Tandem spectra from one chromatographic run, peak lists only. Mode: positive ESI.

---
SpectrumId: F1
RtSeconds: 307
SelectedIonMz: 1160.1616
productMz: [235.1688,237.1048,239.1615,239.2457,241.0669,241.1632,242.1483,583.5846,597.9180,729.9875,759.3422,765.7617,769.1582,842.2036,869.8046,931.6377,943.9860,944.9811]
y: [153,214,1000,181,181,181,149,165,153,169,214,165,153,161,157,185,230,218]

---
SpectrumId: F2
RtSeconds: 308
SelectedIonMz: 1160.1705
productMz: [57.8988,203.8542,237.1506,238.1110,239.0763,239.1614,239.1876,240.1647,285.1829,327.1008,346.2868,568.2570,604.1194,660.1210,820.4712,920.9215,929.7792,943.9805]
y: [170,280,245,190,190,1000,195,630,170,190,245,200,220,175,205,230,175,240]

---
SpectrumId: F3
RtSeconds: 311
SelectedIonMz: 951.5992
productMz: [120.9865,166.0880,217.0477,263.8154,411.2563,437.1882,438.1948,475.0169,537.3942,537.4101,537.4221,539.3872,592.7312,670.8003,686.4376,742.9285,778.4980,830.0195]
y: [203,182,178,142,171,1000,139,189,167,149,228,185,132,149,132,171,139,142]

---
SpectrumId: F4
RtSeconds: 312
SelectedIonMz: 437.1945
productMz: [77.0562,91.9801,149.9457,163.0343,186.9343,215.1021,227.7711,235.8864,241.9313,300.7637,303.1178,304.1248,313.8716,314.8526,342.8655,370.3924,379.0751,437.1922]
y: [114,171,117,117,117,220,117,122,158,122,282,132,158,142,127,130,137,1000]

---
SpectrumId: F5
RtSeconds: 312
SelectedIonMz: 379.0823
productMz: [203.0933,210.7920,261.0457,263.0627,299.9738,305.0511,308.0211,313.2055,320.0611,332.8020,333.0371,334.0454,335.0351,346.0511,350.0739,352.0588,353.0528,379.0850]
y: [192,209,205,214,214,385,214,218,479,239,1000,380,209,231,308,209,248,239]

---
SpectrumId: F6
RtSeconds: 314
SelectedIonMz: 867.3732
productMz: [291.1258,305.3722,308.1610,339.3222,437.1994,449.7261,453.1664,454.1680,455.1656,456.1681,508.1799,520.8204,526.7694,650.7861,665.1113,686.9489,857.9932]
y: [49,40,43,42,60,41,1000,399,163,49,44,51,42,43,42,59,43]

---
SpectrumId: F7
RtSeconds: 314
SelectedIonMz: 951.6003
productMz: [437.1918,438.1354,438.1980,439.1912]
y: [1000,43,237,167]

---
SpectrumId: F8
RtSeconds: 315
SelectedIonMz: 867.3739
productMz: [132.9871,237.0067,280.8003,320.1050,339.7734,437.1852,437.7440,438.1939,452.7873,453.1676,454.1676,455.1658,456.1584,542.1375,580.8376,598.9794,647.1965,864.5999]
y: [73,58,47,52,49,45,54,49,48,1000,261,177,45,45,46,57,45,53]

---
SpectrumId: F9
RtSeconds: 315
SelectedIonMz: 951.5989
productMz: [187.1278,297.9815,303.1203,367.7926,375.0383,383.8779,393.4360,403.3555,437.0447,437.1909,438.1934,438.2443,439.0245,439.1983,471.1551,499.8289,508.3147,512.1766]
y: [49,41,63,41,45,42,43,45,81,1000,325,110,52,88,44,47,42,51]

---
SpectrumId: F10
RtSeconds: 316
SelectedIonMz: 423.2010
productMz: [61.8863,131.0001,157.9089,198.0117,202.1048,220.9358,222.1296,252.1196,252.9008,286.9775,295.1984,299.9604,314.2318,315.8073,344.9921,346.1576,414.5042,423.2013]
y: [142,104,128,154,101,116,116,101,113,113,162,125,122,122,101,128,107,1000]

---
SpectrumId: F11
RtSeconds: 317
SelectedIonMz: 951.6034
productMz: [129.9906,342.7886,378.1206,421.7158,435.1746,437.0491,437.1916,438.1946,517.1844,537.3969,538.3851,576.2230,604.7120,613.7857,631.8006,746.6228,786.7172,934.6356]
y: [89,80,113,78,80,108,1000,209,132,402,111,94,78,92,87,99,82,89]

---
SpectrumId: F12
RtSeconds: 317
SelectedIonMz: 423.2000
productMz: [84.0646,111.0417,134.9938,137.9607,145.0464,146.0308,146.9824,158.9711,159.0188,172.1158,229.0860,286.2025,291.1804,300.7192,341.1875,342.9544,421.2172,423.1986]
y: [85,81,77,114,91,79,77,81,81,79,102,104,91,114,75,108,100,1000]

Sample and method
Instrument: maXis
Run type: standard
Dose: 10 µM
Extract: methanol
Title: NIH Pharmacologically Active Library
